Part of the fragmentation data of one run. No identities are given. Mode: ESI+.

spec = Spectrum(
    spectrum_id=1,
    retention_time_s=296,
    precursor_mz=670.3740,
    m_z=[381.261, 527.314, 503.252, 315.108, 153.127, 239.088, 172.143, 171.057, 288.196, 171.137, 333.112, 129.053, 193.118, 495.204, 134.992, 189.154, 281.131, 341.251, 357.181, 286.187, 111.081, 172.034],
    relInt=[100, 78, 64, 51, 45, 36, 28, 24, 24, 23, 21, 18, 17, 17, 17, 16, 16, 16, 16, 15, 15, 13]
)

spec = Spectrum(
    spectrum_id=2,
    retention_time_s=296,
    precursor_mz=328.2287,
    m_z=[328.226, 159.069, 172.076, 326.257, 202.086, 184.076, 200.071, 216.100, 146.059, 176.070, 173.076, 185.084, 160.082, 198.087, 196.079, 311.233, 213.109, 310.204, 175.063, 171.066, 186.094, 226.121],
    relInt=[100, 63, 60, 31, 25, 23, 20, 17, 16, 16, 13, 13, 11, 11, 11, 10, 9, 9, 8, 7, 7, 7]
)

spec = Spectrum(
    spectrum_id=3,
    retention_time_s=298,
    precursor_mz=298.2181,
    m_z=[298.217, 184.076, 159.068, 185.083, 172.077, 186.088, 173.081, 168.080, 198.093, 160.073, 296.200, 183.064, 158.059, 214.120, 210.086, 146.065, 167.071],
    relInt=[100, 41, 31, 27, 21, 7, 5, 5, 5, 5, 3, 2, 2, 2, 1, 1, 1]
)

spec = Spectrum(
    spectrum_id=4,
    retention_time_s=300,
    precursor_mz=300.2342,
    m_z=[300.233, 298.217, 159.068, 184.076, 172.075, 185.083, 186.090, 160.071, 173.082, 168.081, 198.090, 158.062],
    relInt=[100, 52, 26, 21, 17, 12, 4, 4, 4, 3, 2, 1]
)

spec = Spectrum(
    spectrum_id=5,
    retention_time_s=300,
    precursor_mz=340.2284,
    m_z=[340.227, 198.093, 159.069, 162.059, 188.067, 214.080, 196.078, 241.133, 160.076, 173.081, 182.049, 184.074, 238.120, 324.229, 183.069, 198.164, 185.088, 138.863, 308.193, 290.082, 134.075, 172.073],
    relInt=[100, 41, 28, 18, 17, 17, 16, 15, 14, 14, 14, 14, 13, 12, 12, 11, 11, 10, 9, 8, 8, 8]
)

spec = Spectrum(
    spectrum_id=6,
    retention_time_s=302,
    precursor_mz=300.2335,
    m_z=[300.232, 298.217, 159.069, 172.076, 184.076, 185.082, 173.083, 198.090, 186.092, 168.083, 160.073, 175.064, 158.061, 146.059, 161.073],
    relInt=[100, 43, 27, 16, 15, 10, 4, 4, 4, 2, 2, 1, 1, 1, 1]
)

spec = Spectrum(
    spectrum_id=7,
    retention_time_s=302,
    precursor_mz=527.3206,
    m_z=[527.319, 357.194, 211.133, 381.258, 187.051, 382.268, 405.167, 425.229, 174.055, 525.658, 169.044, 355.182, 357.308, 514.827, 263.121, 86.095, 158.998, 342.241, 480.310, 245.168, 201.968, 413.054],
    relInt=[100, 65, 56, 52, 17, 11, 10, 9, 9, 8, 8, 7, 7, 7, 7, 7, 6, 6, 6, 6, 6, 6]
)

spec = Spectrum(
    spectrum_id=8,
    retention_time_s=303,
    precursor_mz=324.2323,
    m_z=[324.228, 172.073, 159.070, 184.074, 198.091, 185.085, 214.121, 160.073, 210.093, 199.101, 180.042, 196.070, 212.084, 174.960, 183.069, 192.047, 173.089, 200.107, 222.018, 120.049, 167.071, 94.067],
    relInt=[100, 61, 58, 57, 28, 24, 17, 14, 14, 13, 10, 10, 10, 9, 9, 8, 8, 8, 8, 8, 8, 7]
)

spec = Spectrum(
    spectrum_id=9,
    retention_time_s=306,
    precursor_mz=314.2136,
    m_z=[314.212, 175.064, 159.069, 188.073, 172.075, 184.074, 176.067, 174.056, 146.061, 245.106, 147.065, 312.223, 189.078, 162.056, 226.122, 160.074, 202.082, 186.077, 185.079, 263.121, 214.090, 286.208],
    relInt=[100, 40, 39, 28, 18, 16, 14, 14, 12, 11, 9, 8, 7, 5, 5, 4, 4, 4, 4, 4, 4, 4]
)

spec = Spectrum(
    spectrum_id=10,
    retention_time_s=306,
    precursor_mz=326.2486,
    m_z=[326.250, 172.076, 324.234, 198.089, 159.069, 184.073, 160.077, 199.097, 173.084, 185.089, 145.053, 190.033, 186.088, 180.046, 200.102, 225.120, 212.111, 169.087, 216.103, 177.044, 226.121, 196.114],
    relInt=[100, 38, 31, 30, 22, 16, 13, 13, 6, 6, 4, 4, 4, 4, 3, 3, 3, 3, 3, 3, 3, 3]
)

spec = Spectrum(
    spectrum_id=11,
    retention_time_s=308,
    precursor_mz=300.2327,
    m_z=[300.231, 298.218, 184.076, 159.068, 172.077, 185.085, 186.092, 173.081, 160.072, 214.084, 174.069, 161.071, 175.060, 92.062, 143.819, 170.059, 132.119, 243.156, 133.051, 203.093, 131.074, 147.070],
    relInt=[100, 46, 21, 19, 18, 12, 6, 5, 4, 2, 1, 1, 1, 1, 1, 1, 1, 1, 1, 1, 1, 1]
)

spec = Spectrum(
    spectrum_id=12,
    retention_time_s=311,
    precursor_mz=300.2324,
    m_z=[300.231, 298.218, 172.076, 160.071, 159.066, 184.075, 185.083, 173.081, 146.059, 186.084, 198.086, 176.062, 200.067, 245.100, 202.023, 120.077, 174.964, 168.083, 203.097, 199.090, 214.084, 152.996],
    relInt=[100, 66, 35, 21, 20, 20, 17, 9, 5, 5, 5, 5, 4, 3, 3, 3, 3, 3, 2, 2, 2, 2]
)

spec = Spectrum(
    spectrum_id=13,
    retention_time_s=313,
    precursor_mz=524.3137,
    m_z=[357.183, 381.261, 153.127, 211.132, 287.125, 171.136, 187.057, 245.035, 331.151, 359.421, 358.193, 263.052, 433.241, 451.491, 255.220, 409.161, 146.993, 146.083, 289.160, 129.060, 329.127, 67.058],
    relInt=[100, 99, 64, 60, 27, 25, 21, 19, 17, 16, 15, 15, 14, 14, 12, 12, 12, 12, 12, 11, 11, 11]
)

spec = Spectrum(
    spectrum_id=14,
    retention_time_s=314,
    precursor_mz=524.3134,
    m_z=[381.262, 357.192, 153.128, 211.135, 171.139, 85.032, 287.116, 263.051, 382.261, 129.060, 305.125, 299.112, 409.176, 263.116, 172.143, 154.125, 169.051, 245.107, 434.241, 329.148, 227.091, 177.008],
    relInt=[100, 53, 43, 33, 23, 22, 22, 21, 18, 18, 16, 15, 15, 13, 13, 12, 12, 12, 12, 12, 11, 9]
)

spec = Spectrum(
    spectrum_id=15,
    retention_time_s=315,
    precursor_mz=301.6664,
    m_z=[175.062, 159.072, 184.078, 172.078, 200.071, 263.128, 189.083, 299.362, 131.973, 161.087, 201.019, 126.969, 173.098, 186.001, 299.217, 160.069, 217.042, 289.171, 239.730, 91.056, 188.076, 199.062],
    relInt=[100, 66, 65, 64, 54, 54, 49, 40, 37, 36, 36, 35, 35, 35, 33, 29, 29, 29, 27, 25, 25, 25]
)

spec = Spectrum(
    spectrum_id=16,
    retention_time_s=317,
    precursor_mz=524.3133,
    m_z=[153.129, 381.260, 357.190, 211.130, 171.142, 263.115, 305.130, 85.028, 331.136, 172.145, 409.175, 221.110, 245.103, 263.048, 433.255, 415.237, 245.028, 323.139, 135.118, 227.093, 187.060, 349.154],
    relInt=[100, 92, 90, 73, 46, 43, 34, 32, 26, 23, 20, 18, 18, 18, 17, 16, 16, 15, 15, 14, 13, 12]
)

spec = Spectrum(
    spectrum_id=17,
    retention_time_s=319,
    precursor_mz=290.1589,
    m_z=[288.197, 175.064, 188.069, 146.059, 245.105, 176.071, 147.069, 189.071],
    relInt=[100, 28, 6, 6, 6, 6, 3, 2]
)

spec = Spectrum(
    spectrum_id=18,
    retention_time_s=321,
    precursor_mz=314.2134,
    m_z=[314.216, 175.063, 188.070, 245.112, 263.111, 146.059, 227.092, 170.092, 200.070, 174.048, 176.070, 186.059, 155.068, 171.099, 159.066, 242.104, 187.054, 221.118, 139.006, 147.001, 149.017, 172.078],
    relInt=[100, 38, 34, 25, 21, 16, 16, 14, 13, 12, 12, 10, 10, 9, 8, 7, 7, 7, 6, 6, 6, 6]
)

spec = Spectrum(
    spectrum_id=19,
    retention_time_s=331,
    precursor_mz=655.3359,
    m_z=[655.335, 501.294, 192.065, 158.998, 177.096, 246.028, 275.114, 461.117, 193.074, 240.095, 272.193, 351.257, 210.111, 511.397, 272.099, 297.259, 354.159, 653.409],
    relInt=[100, 7, 7, 7, 7, 7, 7, 7, 6, 6, 5, 5, 4, 4, 4, 4, 4, 4]
)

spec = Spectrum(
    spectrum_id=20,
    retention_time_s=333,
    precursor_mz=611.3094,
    m_z=[611.305, 191.024, 195.018, 148.986, 171.057, 427.058, 441.188, 326.254, 609.412, 228.071, 253.147, 274.205, 373.341, 547.495, 303.134, 305.114, 148.046, 392.182, 409.172, 251.082],
    relInt=[100, 5, 5, 5, 4, 4, 4, 4, 4, 4, 4, 4, 4, 4, 3, 3, 3, 3, 3, 3]
)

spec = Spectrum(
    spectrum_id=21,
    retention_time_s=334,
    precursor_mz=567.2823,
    m_z=[567.279, 565.352, 200.107, 457.224, 148.038, 286.176, 177.011, 564.373],
    relInt=[100, 6, 3, 3, 3, 2, 2, 2]
)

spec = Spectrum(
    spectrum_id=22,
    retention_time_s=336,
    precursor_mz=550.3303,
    m_z=[357.187, 407.273, 211.128, 191.015, 245.036, 161.127, 212.133, 124.994, 441.249, 171.138, 287.123, 399.244, 245.113, 344.236, 135.118, 153.127, 410.273, 97.063, 239.137, 271.121, 437.220, 161.013],
    relInt=[100, 90, 88, 21, 20, 20, 19, 18, 16, 14, 14, 13, 13, 12, 12, 12, 12, 11, 11, 11, 10, 10]
)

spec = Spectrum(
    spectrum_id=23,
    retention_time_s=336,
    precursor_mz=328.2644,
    m_z=[328.262, 172.074, 326.248, 184.074, 221.101, 185.087, 231.055, 85.034, 289.125, 160.074, 139.005, 245.108, 256.171, 175.061, 190.030, 223.097, 263.115, 253.126, 214.121, 158.998, 203.034, 189.043],
    relInt=[100, 26, 18, 11, 8, 8, 7, 7, 7, 6, 4, 4, 4, 3, 3, 3, 3, 3, 3, 3, 3, 3]
)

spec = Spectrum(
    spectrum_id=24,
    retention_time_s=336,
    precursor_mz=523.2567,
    m_z=[523.255, 284.184, 436.168, 340.909, 497.219, 254.151, 154.133, 409.176, 185.158, 475.308, 169.145, 300.100, 153.130, 247.138, 334.246, 404.137, 521.346],
    relInt=[100, 6, 4, 4, 4, 3, 3, 3, 3, 3, 3, 3, 3, 2, 2, 2, 2]
)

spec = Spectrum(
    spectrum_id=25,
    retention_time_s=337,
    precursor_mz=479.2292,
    m_z=[479.226, 477.306, 404.098, 149.024, 413.130, 164.993, 252.042, 331.211, 369.250, 209.944, 403.215],
    relInt=[100, 5, 5, 5, 5, 4, 4, 4, 4, 3, 3]
)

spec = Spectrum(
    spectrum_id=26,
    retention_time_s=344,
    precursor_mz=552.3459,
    m_z=[409.293, 211.132, 357.191, 407.271, 537.344, 340.321, 385.224, 239.173, 187.054, 199.170, 212.120, 175.065, 536.321, 504.323, 251.142, 170.999, 313.091, 411.190, 305.161, 342.134, 425.246, 217.173],
    relInt=[100, 93, 46, 33, 24, 21, 20, 19, 19, 18, 17, 16, 14, 13, 12, 12, 12, 12, 11, 11, 11, 11]
)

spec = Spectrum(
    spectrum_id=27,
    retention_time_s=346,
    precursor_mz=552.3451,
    m_z=[357.187, 211.133, 409.289, 263.043, 159.000, 239.160, 407.259, 283.261, 298.138, 229.141, 181.156, 385.229, 153.130, 381.264, 379.176, 165.017, 281.120, 437.216, 118.989, 147.070, 359.166, 165.163],
    relInt=[100, 77, 59, 23, 20, 19, 18, 16, 16, 16, 15, 15, 14, 14, 13, 13, 12, 12, 12, 12, 12, 11]
)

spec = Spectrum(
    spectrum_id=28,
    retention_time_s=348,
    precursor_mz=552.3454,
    m_z=[409.291, 357.188, 211.130, 181.157, 409.178, 153.127, 385.221, 199.168, 239.164, 97.063, 273.143, 85.028, 263.044, 329.131, 169.049, 185.013, 249.129, 317.128, 112.990, 443.261, 71.051, 181.233],
    relInt=[100, 53, 47, 22, 18, 17, 15, 14, 12, 10, 9, 8, 8, 7, 7, 7, 7, 7, 7, 7, 6, 6]
)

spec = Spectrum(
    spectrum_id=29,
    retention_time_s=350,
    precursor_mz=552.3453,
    m_z=[409.288, 357.186, 211.134, 169.054, 331.142, 385.217, 171.137, 239.166, 163.145, 274.142, 410.295, 203.022, 199.179, 184.786, 173.089, 191.033, 409.176, 88.046, 111.081, 263.115, 212.131, 154.997],
    relInt=[100, 46, 31, 23, 19, 17, 17, 16, 15, 14, 14, 13, 12, 11, 11, 11, 10, 10, 9, 9, 9, 9]
)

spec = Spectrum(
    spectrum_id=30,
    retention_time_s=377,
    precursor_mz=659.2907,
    m_z=[659.282, 367.268, 637.309, 357.235, 319.165, 338.027, 410.234, 161.086, 369.299, 377.304, 455.140, 583.227, 432.276, 323.186, 525.161, 542.242, 582.236],
    relInt=[100, 9, 9, 8, 8, 7, 7, 7, 7, 7, 6, 6, 6, 6, 6, 5, 5]
)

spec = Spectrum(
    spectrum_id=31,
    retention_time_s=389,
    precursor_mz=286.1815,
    m_z=[286.184, 186.057, 175.064, 188.069, 146.060, 176.072, 200.068, 147.070, 202.085, 187.055, 192.067, 174.055, 180.154, 162.059, 97.064, 172.176, 149.133, 158.059, 189.073, 78.049, 104.048, 133.051],
    relInt=[100, 69, 54, 20, 14, 14, 10, 9, 9, 7, 6, 5, 5, 4, 4, 4, 4, 4, 4, 4, 4, 4]
)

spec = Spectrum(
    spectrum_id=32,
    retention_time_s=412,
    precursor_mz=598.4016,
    m_z=[598.395, 340.370, 421.243, 378.260, 525.251, 89.060, 260.161, 596.279, 137.148, 346.121, 558.544, 580.554, 159.071, 354.244, 425.217, 443.213, 314.210, 455.237, 422.356, 107.973, 177.113, 286.177],
    relInt=[100, 10, 10, 9, 9, 9, 9, 9, 9, 8, 8, 8, 8, 8, 8, 8, 7, 7, 6, 5, 5, 5]
)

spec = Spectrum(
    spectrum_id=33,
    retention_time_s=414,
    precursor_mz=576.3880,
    m_z=[576.389, 573.419, 286.177, 252.114, 456.979, 239.128, 385.246, 377.219, 525.294, 97.101, 507.134, 546.393, 485.339],
    relInt=[100, 10, 9, 8, 8, 6, 6, 6, 6, 5, 5, 5, 4]
)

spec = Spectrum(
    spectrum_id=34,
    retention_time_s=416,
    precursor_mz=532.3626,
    m_z=[532.359, 529.424, 530.419, 85.105, 519.902, 211.138, 172.076, 370.734, 403.190, 256.137, 292.148, 144.079, 230.155, 391.211, 298.303, 527.282, 173.131, 363.249, 429.366, 406.242, 457.305, 274.142],
    relInt=[100, 13, 10, 9, 9, 8, 8, 8, 7, 7, 7, 7, 6, 6, 6, 6, 6, 6, 6, 5, 5, 5]
)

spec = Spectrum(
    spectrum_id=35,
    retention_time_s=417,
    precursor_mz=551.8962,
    m_z=[298.344, 219.074, 144.086, 265.120, 333.198, 549.361, 296.328, 466.071, 236.052, 286.198, 365.110, 420.445, 134.105, 421.255, 382.286, 464.352, 495.317, 278.231, 347.188, 425.281, 304.122, 329.238],
    relInt=[100, 39, 36, 32, 32, 32, 30, 30, 29, 29, 28, 27, 24, 24, 23, 23, 23, 22, 22, 22, 21, 21]
)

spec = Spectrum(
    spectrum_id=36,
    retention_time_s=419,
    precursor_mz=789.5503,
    m_z=[789.550, 279.088, 297.097, 251.094, 261.071, 233.080, 505.264, 205.083, 280.097, 729.538, 730.520, 235.097, 207.110, 787.587, 189.055, 381.302, 298.096, 677.440, 288.196, 379.338, 335.161, 678.449],
    relInt=[100, 55, 46, 41, 38, 33, 24, 21, 20, 19, 17, 15, 15, 14, 14, 12, 12, 12, 11, 11, 11, 11]
)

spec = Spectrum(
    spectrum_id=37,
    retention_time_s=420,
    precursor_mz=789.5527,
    m_z=[789.544, 279.084, 297.100, 233.081, 261.085, 251.090, 280.096, 299.095, 786.579, 787.586, 505.271, 207.098, 187.071, 215.077, 361.236, 298.102, 205.087, 177.069, 353.159, 133.088, 617.404, 173.063],
    relInt=[100, 89, 36, 35, 22, 21, 17, 17, 16, 15, 15, 12, 11, 11, 11, 11, 11, 10, 10, 9, 9, 9]
)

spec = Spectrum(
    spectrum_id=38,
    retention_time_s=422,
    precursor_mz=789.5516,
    m_z=[789.546, 279.086, 297.097, 233.082, 280.094, 251.090, 235.103, 298.098, 617.396, 786.576, 189.087, 261.074, 354.183, 234.088, 262.077, 263.089, 729.525, 215.068, 505.275, 730.530, 146.067, 217.088],
    relInt=[100, 81, 61, 47, 36, 32, 24, 22, 21, 21, 20, 19, 15, 12, 12, 12, 12, 11, 11, 11, 11, 11]
)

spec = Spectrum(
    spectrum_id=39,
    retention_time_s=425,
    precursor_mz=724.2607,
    m_z=[683.231, 685.233, 684.236, 686.235, 667.204, 399.081, 415.119, 701.248, 685.440, 333.029, 669.205, 493.160, 627.167, 361.037, 433.117, 279.107, 359.045, 401.074, 360.045, 370.038, 721.354, 319.138],
    relInt=[100, 45, 40, 14, 13, 10, 6, 6, 6, 6, 5, 5, 5, 4, 4, 4, 4, 4, 3, 3, 3, 3]
)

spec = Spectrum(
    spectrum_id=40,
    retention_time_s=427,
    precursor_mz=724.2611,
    m_z=[683.235, 685.228, 684.238, 359.052, 333.036, 686.238, 627.175, 433.117, 399.078, 415.098, 665.018, 367.074, 329.242, 417.107, 393.307, 653.171, 226.952, 702.247, 331.293, 668.208, 213.115, 297.127],
    relInt=[100, 49, 34, 14, 11, 11, 10, 8, 7, 7, 7, 6, 5, 5, 5, 5, 5, 5, 5, 5, 4, 4]
)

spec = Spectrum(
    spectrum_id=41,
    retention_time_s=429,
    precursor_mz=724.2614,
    m_z=[683.231, 685.231, 684.235, 667.198, 686.229, 433.122, 333.028, 668.198, 669.201, 359.044, 416.104, 627.167, 349.068, 687.239, 361.036, 399.078, 415.112, 417.096, 628.181, 571.110, 377.051, 224.046],
    relInt=[100, 44, 32, 16, 8, 7, 7, 7, 7, 6, 6, 5, 5, 5, 4, 4, 4, 4, 4, 3, 3, 3]
)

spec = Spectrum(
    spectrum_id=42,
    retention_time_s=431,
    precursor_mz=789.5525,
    m_z=[789.547, 297.098, 279.088, 233.079, 251.094, 617.399, 207.096, 288.215, 298.098, 353.160, 729.513, 205.088, 280.088, 235.097, 274.178, 289.154, 187.077, 218.095, 145.114, 258.141, 373.095, 252.093],
    relInt=[100, 81, 80, 65, 55, 28, 22, 20, 19, 18, 18, 18, 17, 15, 14, 12, 11, 11, 10, 10, 10, 10]
)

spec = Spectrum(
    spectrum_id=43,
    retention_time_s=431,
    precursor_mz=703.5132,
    m_z=[703.513, 591.383, 288.195, 244.122, 434.284, 333.094, 322.168, 282.136, 643.305, 289.204, 226.122, 350.160, 367.146, 261.171, 304.164, 416.286, 537.404, 592.376, 258.161, 235.084, 480.283, 593.402],
    relInt=[100, 32, 18, 14, 12, 11, 10, 9, 9, 8, 8, 8, 7, 7, 7, 7, 7, 7, 7, 6, 6, 6]
)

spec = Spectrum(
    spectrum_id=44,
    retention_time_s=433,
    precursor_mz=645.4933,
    m_z=[645.497, 643.293, 276.162, 601.352, 304.201, 401.273, 537.398, 643.467, 329.127, 642.287],
    relInt=[100, 15, 7, 5, 4, 4, 4, 4, 3, 3]
)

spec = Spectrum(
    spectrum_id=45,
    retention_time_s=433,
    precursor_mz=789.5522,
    m_z=[279.088, 789.553, 297.095, 233.080, 251.089, 617.404, 280.085, 261.072, 506.288, 207.101, 276.169, 729.524, 618.407, 262.078, 189.091, 215.069, 465.247, 274.180, 298.102, 417.295, 530.185, 281.110],
    relInt=[100, 99, 92, 39, 31, 28, 26, 26, 17, 16, 16, 16, 15, 14, 14, 13, 13, 13, 12, 12, 12, 11]
)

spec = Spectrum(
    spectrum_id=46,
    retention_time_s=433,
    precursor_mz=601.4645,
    m_z=[601.466, 599.341, 183.092, 284.164, 286.166, 288.191, 301.129, 505.356, 235.006, 564.540, 260.169, 304.190, 497.861, 524.316, 532.345, 598.491, 287.185, 312.190, 196.115, 116.115, 342.254, 303.185],
    relInt=[100, 12, 3, 3, 3, 3, 3, 3, 3, 3, 3, 3, 3, 3, 3, 3, 3, 3, 2, 2, 2, 2]
)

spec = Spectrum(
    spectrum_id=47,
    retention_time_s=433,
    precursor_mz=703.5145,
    m_z=[703.512, 592.386, 591.388, 322.165, 304.149, 537.386, 479.265, 314.210, 480.251, 286.148, 462.294, 323.160, 310.279, 461.251, 254.081, 350.163, 140.959, 409.281, 291.137, 313.182, 602.630, 246.118],
    relInt=[100, 12, 12, 11, 11, 9, 9, 7, 7, 7, 6, 6, 6, 5, 5, 5, 5, 5, 5, 5, 4, 4]
)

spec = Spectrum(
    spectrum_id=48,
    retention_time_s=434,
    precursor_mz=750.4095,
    m_z=[709.376, 710.390, 711.380, 712.377, 260.164, 542.838, 695.323, 693.355, 271.080, 261.171, 234.059, 269.100, 286.198, 654.329, 320.044, 537.386, 385.234, 556.181, 242.968, 262.171, 307.199, 387.200],
    relInt=[100, 78, 60, 25, 15, 11, 9, 9, 9, 8, 7, 7, 7, 7, 7, 7, 7, 7, 7, 7, 7, 6]
)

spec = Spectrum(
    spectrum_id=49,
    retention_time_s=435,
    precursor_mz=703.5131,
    m_z=[703.513, 591.395, 479.264, 322.162, 286.168, 190.125, 367.144, 288.189, 434.290, 260.166, 462.275, 480.269, 274.206, 188.102, 233.183, 181.054, 385.242, 368.162, 592.390, 281.131, 287.165, 320.181],
    relInt=[100, 15, 15, 11, 9, 9, 8, 7, 7, 6, 6, 6, 5, 5, 5, 4, 4, 4, 4, 3, 3, 3]
)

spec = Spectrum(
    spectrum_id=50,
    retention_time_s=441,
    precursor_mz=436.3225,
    m_z=[436.322, 380.249, 381.253, 421.285, 147.101, 284.045, 407.284, 422.316, 162.148, 287.277, 419.231, 364.210, 420.284],
    relInt=[100, 15, 6, 6, 5, 4, 4, 4, 3, 3, 3, 3, 3]
)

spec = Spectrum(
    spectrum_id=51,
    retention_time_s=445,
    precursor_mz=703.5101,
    m_z=[703.513, 591.387, 304.168, 293.065, 190.154, 178.081, 181.097, 479.264, 495.305, 287.181, 368.163, 592.410],
    relInt=[100, 14, 14, 12, 10, 10, 10, 9, 9, 9, 9, 8]
)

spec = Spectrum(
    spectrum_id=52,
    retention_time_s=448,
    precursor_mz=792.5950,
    m_z=[130.159, 129.102, 789.555, 131.162, 663.461, 279.087, 75.104, 124.098, 318.166, 167.072, 205.089, 463.284, 280.093, 281.132, 505.314, 122.097, 790.513, 297.095, 617.383, 393.169],
    relInt=[100, 85, 32, 28, 15, 14, 12, 11, 10, 10, 10, 10, 8, 8, 8, 8, 8, 7, 7, 7]
)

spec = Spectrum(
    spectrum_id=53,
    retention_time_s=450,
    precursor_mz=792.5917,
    m_z=[129.103, 130.162, 130.107, 297.094, 279.076, 190.101, 495.259, 362.242, 260.173, 551.316, 219.066, 439.216, 789.568, 790.552, 289.128, 505.275],
    relInt=[100, 60, 19, 17, 10, 9, 7, 6, 5, 5, 5, 5, 5, 5, 4, 4]
)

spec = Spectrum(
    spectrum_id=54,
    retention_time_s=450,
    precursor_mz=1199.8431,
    m_z=[537.398, 538.398, 685.435, 539.399, 686.439],
    relInt=[100, 31, 14, 8, 7]
)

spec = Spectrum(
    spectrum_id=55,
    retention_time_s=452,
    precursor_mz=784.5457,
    m_z=[122.097, 123.099, 124.085, 495.259, 440.210, 335.902, 125.101, 552.351, 279.092, 663.446, 607.401, 297.082, 465.340],
    relInt=[100, 13, 12, 11, 5, 4, 4, 3, 3, 3, 3, 3, 2]
)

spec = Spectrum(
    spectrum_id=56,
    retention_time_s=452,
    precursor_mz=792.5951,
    m_z=[129.103, 130.158, 131.164, 362.192, 789.566, 217.088, 279.076, 575.433, 297.093, 208.101, 127.076, 260.171, 579.323, 244.051, 730.530, 495.266],
    relInt=[100, 69, 15, 6, 5, 5, 5, 4, 4, 4, 4, 4, 4, 3, 3, 3]
)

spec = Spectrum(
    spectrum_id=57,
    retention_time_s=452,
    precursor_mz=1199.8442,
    m_z=[537.395, 538.396, 685.437, 539.393, 686.438],
    relInt=[100, 26, 17, 7, 5]
)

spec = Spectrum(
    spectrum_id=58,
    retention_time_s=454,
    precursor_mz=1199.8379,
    m_z=[537.394, 538.397, 685.432, 539.394, 686.436],
    relInt=[100, 23, 14, 10, 7]
)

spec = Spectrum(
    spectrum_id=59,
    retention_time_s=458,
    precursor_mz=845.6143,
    m_z=[845.615, 279.086, 733.481, 235.103, 261.078, 207.104, 297.104, 561.325, 280.085, 843.639, 233.080, 178.145, 785.592, 510.355, 674.475, 809.628, 252.094, 604.442, 621.358, 673.465, 185.168, 287.202],
    relInt=[100, 53, 45, 44, 31, 27, 26, 23, 19, 18, 16, 15, 15, 14, 14, 14, 13, 13, 13, 12, 12, 12]
)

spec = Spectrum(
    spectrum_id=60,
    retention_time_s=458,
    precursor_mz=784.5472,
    m_z=[122.099, 123.099, 124.087, 262.192, 488.251, 610.480, 781.540, 270.183, 397.262, 217.192, 275.189, 249.077, 118.129],
    relInt=[100, 51, 12, 10, 8, 8, 8, 6, 6, 6, 6, 5, 5]
)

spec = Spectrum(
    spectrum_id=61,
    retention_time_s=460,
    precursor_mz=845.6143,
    m_z=[845.614, 297.097, 279.086, 207.097, 785.587, 673.476, 233.082, 561.339, 217.081, 730.526, 842.657, 261.078, 235.099, 733.478, 251.101, 175.952, 843.642, 431.231, 143.086, 270.147, 449.214, 187.107],
    relInt=[100, 26, 25, 22, 18, 17, 14, 13, 13, 11, 11, 10, 10, 9, 9, 8, 8, 7, 6, 6, 6, 6]
)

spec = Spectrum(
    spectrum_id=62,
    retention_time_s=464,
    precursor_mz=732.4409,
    m_z=[732.445, 526.273, 527.281, 676.379, 159.065, 258.148, 459.275, 470.199, 471.217, 686.384, 338.116, 274.196, 620.313, 528.277, 200.108, 184.080, 688.567, 146.060, 199.081, 426.181, 437.342, 452.185],
    relInt=[100, 59, 13, 13, 12, 11, 9, 6, 6, 6, 5, 5, 5, 5, 5, 4, 4, 4, 4, 4, 4, 4]
)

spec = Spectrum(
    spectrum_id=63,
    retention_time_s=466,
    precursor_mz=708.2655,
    m_z=[667.241, 669.238, 668.245, 670.235, 333.064, 651.216, 383.077, 433.120, 652.224, 685.250, 447.033, 461.071, 299.021, 653.192, 301.030, 317.038, 319.035, 335.054, 226.084, 671.237, 435.119, 399.078],
    relInt=[100, 55, 33, 18, 17, 14, 11, 11, 9, 9, 8, 7, 6, 6, 6, 6, 6, 6, 5, 5, 4, 4]
)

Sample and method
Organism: Pseudomonas aeruginosa
Mass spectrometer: microTOF LC
This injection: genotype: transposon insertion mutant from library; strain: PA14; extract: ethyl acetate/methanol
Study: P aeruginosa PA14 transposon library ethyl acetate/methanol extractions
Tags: proteomics
